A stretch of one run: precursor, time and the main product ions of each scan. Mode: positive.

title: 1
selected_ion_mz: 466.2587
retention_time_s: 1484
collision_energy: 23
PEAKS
228.9609;100.00
228.9764;43.73
428.4483;32.28
439.5071;26.95
451.2600;31.30

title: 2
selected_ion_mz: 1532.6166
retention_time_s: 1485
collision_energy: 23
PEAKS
177.4171;69.14
190.8718;58.25
202.0892;100.00
265.6940;71.14
292.8052;62.79
331.0760;63.53
415.5739;67.53
543.4554;63.18
932.2002;60.06
1425.4912;65.04
1504.3983;82.52

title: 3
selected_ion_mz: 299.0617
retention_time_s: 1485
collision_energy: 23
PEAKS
52.8346;49.82
53.2100;55.36
69.2263;49.24
103.4150;53.56
126.4452;53.47
135.2079;50.21
205.6206;54.02
225.1272;100.00
279.4685;51.22
289.6145;57.03

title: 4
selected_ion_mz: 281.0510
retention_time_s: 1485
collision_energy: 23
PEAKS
61.9375;24.37
162.1574;30.20
202.0893;50.10
228.9643;33.52
281.0511;100.00

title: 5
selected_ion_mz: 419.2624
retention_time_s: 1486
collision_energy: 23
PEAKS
71.8069;27.03
75.4453;23.25
103.4332;23.45
112.5477;22.14
131.3758;26.17
157.9896;23.34
202.0779;100.00
273.5440;26.49
277.8892;25.24

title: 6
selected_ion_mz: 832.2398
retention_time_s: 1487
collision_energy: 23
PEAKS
126.8646;6.14
202.0780;43.14
221.0845;7.66
224.8665;6.59
227.2230;6.20
239.0957;13.81
281.0506;11.22
299.0624;23.75
355.0700;100.00
359.0304;7.54
392.1494;7.13
415.0375;13.26
429.0891;9.77
438.2684;8.54
503.1064;11.25

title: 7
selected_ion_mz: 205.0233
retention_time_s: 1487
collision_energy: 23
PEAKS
84.9600;9.87
88.9785;14.67
166.1384;10.45
202.0775;58.50
205.0235;100.00

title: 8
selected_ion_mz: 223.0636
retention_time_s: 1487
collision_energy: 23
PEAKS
77.9053;16.83
95.8718;15.11
122.1185;18.32
202.0775;92.77
212.9077;19.53
223.0632;100.00

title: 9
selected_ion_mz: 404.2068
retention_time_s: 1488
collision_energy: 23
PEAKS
97.9965;18.84
107.0975;17.43
113.9544;17.64
202.0780;100.00
224.2670;18.81
228.9661;17.97

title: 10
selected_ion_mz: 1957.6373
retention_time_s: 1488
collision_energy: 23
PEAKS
202.0778;100.00
203.0834;16.81
253.8499;19.09
410.9637;19.09
523.5960;16.93
596.9683;18.74
1154.5985;19.73
1360.6195;18.88

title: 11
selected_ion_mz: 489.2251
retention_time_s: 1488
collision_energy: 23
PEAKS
227.9956;4.74
356.0471;4.86
463.9854;5.12
489.2246;100.00

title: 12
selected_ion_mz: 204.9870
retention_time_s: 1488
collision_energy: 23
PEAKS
88.9782;21.80
115.8903;13.45
187.9687;12.81
204.9867;100.00

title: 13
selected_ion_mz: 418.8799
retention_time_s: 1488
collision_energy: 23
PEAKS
53.9309;80.22
92.8673;76.86
99.9538;77.49
161.0433;76.56
276.1984;100.00
295.3593;85.40
316.9278;79.15

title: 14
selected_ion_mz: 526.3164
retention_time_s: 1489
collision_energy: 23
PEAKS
61.9777;64.11
62.9045;63.87
67.0792;61.96
202.2197;72.75
228.9603;95.31
228.9724;100.00
272.7840;65.43
330.1493;70.75
405.4427;72.46

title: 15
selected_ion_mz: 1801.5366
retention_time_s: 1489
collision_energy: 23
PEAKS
178.1087;75.39
180.0947;82.37
183.0827;76.27
200.0217;92.97
228.9699;100.00
266.1898;72.56
282.7833;85.35
370.2875;71.63
415.2535;82.28
467.6762;95.36
685.5955;75.10
1189.5016;79.35

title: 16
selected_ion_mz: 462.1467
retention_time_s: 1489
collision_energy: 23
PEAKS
51.0004;80.81
54.9172;84.57
110.8646;94.73
120.8713;100.00
304.1621;94.97
373.3598;81.84

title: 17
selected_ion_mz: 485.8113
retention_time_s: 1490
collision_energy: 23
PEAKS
116.9371;45.04
202.0893;100.00
224.1494;46.80
240.0011;44.75
373.3426;43.14
457.5124;44.97

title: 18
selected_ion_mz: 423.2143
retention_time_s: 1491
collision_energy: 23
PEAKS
61.0401;5.63
97.8621;5.51
99.8613;5.65
124.0373;5.64
278.2358;4.79
366.9202;5.83
392.3252;5.06
423.2136;100.00

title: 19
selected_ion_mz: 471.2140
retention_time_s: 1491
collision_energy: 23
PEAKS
56.1322;15.70
64.1153;15.64
69.7292;20.06
76.1840;16.82
86.0829;18.62
130.2546;17.70
160.5987;18.41
264.3535;16.03
409.4842;22.25
471.2150;100.00

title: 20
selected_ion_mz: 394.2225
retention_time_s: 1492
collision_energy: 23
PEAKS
68.9627;66.31
127.0100;64.06
202.0893;100.00
228.9647;95.65
321.3427;59.18

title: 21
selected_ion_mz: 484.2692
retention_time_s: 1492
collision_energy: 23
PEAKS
51.9318;71.68
70.0901;72.02
81.9043;73.21
183.8215;70.20
228.9636;100.00
431.3817;74.45

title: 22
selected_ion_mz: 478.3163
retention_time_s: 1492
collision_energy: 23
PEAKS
88.9780;81.93
144.0280;49.12
186.1046;51.61
202.0893;100.00
447.4260;59.03

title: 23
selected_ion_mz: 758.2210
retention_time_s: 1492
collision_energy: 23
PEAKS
149.0452;15.37
167.0556;9.83
169.9686;5.99
202.0891;9.37
221.0845;17.40
225.0427;9.80
239.0953;22.47
245.8885;4.97
281.0510;30.69
299.0617;100.00
341.0178;15.01
344.9355;4.98
354.7953;5.43
355.0697;52.49
359.0288;44.07
415.0364;43.46
429.0887;58.01
503.1073;43.80
587.2723;6.11

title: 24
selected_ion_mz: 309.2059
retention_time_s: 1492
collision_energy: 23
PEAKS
58.0708;27.71
72.0793;29.54
228.9716;100.00
271.2385;36.13

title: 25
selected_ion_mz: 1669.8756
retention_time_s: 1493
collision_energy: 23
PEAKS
161.9454;18.46
184.7642;19.30
200.7897;19.59
223.7748;22.44
228.9660;100.00
249.9802;19.81
299.1605;19.49
341.8639;17.16
435.0879;20.47
652.9078;22.34
862.4214;19.75
974.8231;24.18

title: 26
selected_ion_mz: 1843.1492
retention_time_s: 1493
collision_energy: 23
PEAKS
203.6897;100.00
226.0135;96.34
311.1619;87.74
514.5707;91.65
577.6299;96.44
851.5193;90.14

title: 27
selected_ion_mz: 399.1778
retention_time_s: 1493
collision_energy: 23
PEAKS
54.9458;1.94
58.9584;2.15
59.0126;1.98
70.0748;1.92
121.8699;1.92
147.9601;2.25
151.8676;2.45
171.8328;2.15
228.9711;2.78
399.1777;100.00

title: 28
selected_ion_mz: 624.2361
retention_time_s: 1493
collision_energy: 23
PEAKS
191.1187;77.39
196.1183;100.00
248.1814;95.41
368.9382;86.87

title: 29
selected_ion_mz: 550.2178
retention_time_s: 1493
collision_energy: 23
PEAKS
189.0934;24.39
202.8319;26.07
209.0798;26.73
228.9624;100.00
320.1016;22.35
320.1265;28.54
327.7903;26.42
451.2833;25.05
465.8848;25.20
506.0568;30.08

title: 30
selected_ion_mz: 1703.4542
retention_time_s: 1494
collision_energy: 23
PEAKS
207.5048;80.71
253.9596;100.00
328.8313;87.79

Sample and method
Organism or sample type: Homo sapiens
Mass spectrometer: Thermo Orbitrap Exploris 240
Preparation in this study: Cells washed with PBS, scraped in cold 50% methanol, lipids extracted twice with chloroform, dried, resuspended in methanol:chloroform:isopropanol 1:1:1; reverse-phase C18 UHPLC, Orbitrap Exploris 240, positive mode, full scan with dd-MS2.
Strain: HFF-hTERT fibroblasts
Treatment: mock infection
Time: 48 hours post infection
Material: cultured fibroblast cells
Run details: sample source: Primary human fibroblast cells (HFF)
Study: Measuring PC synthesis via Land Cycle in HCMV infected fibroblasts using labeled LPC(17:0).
